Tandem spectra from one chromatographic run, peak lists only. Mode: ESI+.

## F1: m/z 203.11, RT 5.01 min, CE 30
64.98=88
65.01=89
67.68=75
67.79=100
87.60=85
88.03=86
96.66=98
136.91=86
137.93=97
138.60=97
146.59=81
147.95=92

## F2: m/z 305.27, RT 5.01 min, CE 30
67.73=14
67.77=14
74.26=13
77.41=15
92.28=14
92.35=16
118.27=17
120.00=14
125.64=13
207.81=15
220.95=100
233.07=13
286.26=14
301.49=30

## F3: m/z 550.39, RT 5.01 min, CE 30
65.82=25
69.81=26
77.79=37
77.80=31
154.43=25
201.34=24
209.91=23
220.96=53
220.98=100
237.44=23
243.87=30
271.42=26
333.02=23
482.03=29

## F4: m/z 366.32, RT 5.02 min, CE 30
60.34=13
68.11=15
68.19=14
84.52=14
85.72=13
112.00=14
112.52=14
177.24=13
220.83=27
220.85=100
223.28=13
301.50=29
303.38=15
344.51=13

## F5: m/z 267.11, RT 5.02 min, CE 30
68.83=12
69.92=14
73.07=12
77.35=14
77.48=12
158.40=14
180.50=14
221.10=100
254.24=14

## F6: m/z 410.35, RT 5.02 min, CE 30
56.69=21
105.68=22
109.35=21
136.56=24
144.21=26
152.82=22
222.12=100
242.59=23
262.61=33
277.34=21
301.49=30
376.51=21
384.87=21
408.77=22

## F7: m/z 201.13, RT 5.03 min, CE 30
52.07=80
62.77=95
68.06=94
70.94=91
77.20=100
84.32=88
85.72=82
92.77=86
104.69=90
109.95=82
116.89=79
119.35=98
119.36=98
158.48=80

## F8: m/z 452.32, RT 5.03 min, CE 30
60.94=36
61.00=49
71.55=35
74.64=37
75.42=39
89.00=35
97.50=36
171.29=37
221.55=36
221.56=100
221.58=88
270.48=38
301.48=51
389.21=37

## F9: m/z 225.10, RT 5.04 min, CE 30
54.90=81
65.16=78
65.22=84
73.77=74
73.84=80
77.07=94
77.07=100
88.46=75
93.13=85
96.60=79
97.88=80
104.68=80
124.87=78
145.42=75

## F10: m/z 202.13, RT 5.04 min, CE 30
52.04=100
56.50=78
63.36=86
63.37=75
68.62=78
71.51=72
73.24=67
79.05=65
81.23=72
86.25=74
112.04=76
141.44=86

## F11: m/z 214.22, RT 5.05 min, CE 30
55.94=65
62.77=64
65.60=100
68.96=80
77.09=71
77.36=76
114.65=80
123.24=70
125.29=72
127.28=68
152.84=68
181.94=72
181.97=85
196.42=72

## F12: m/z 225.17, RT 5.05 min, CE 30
50.17=84
52.50=80
58.83=84
65.32=85
65.38=80
78.04=89
82.52=80
90.20=97
90.54=88
97.27=82
129.59=84
176.64=94
196.86=100
199.60=87

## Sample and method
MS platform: Thermo Q Exactive HF-X Orbitrap
This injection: run type: pooled QC; method: reversed phase C30, polarity switching; sec fraction: QC Pool; material: Blood (plasma); sample source: Plasma VLDL Fraction; chromatography: Reversed phase; Thermo Accucore C30 (150 x 2.1 mm, 2.6 µm)
Study: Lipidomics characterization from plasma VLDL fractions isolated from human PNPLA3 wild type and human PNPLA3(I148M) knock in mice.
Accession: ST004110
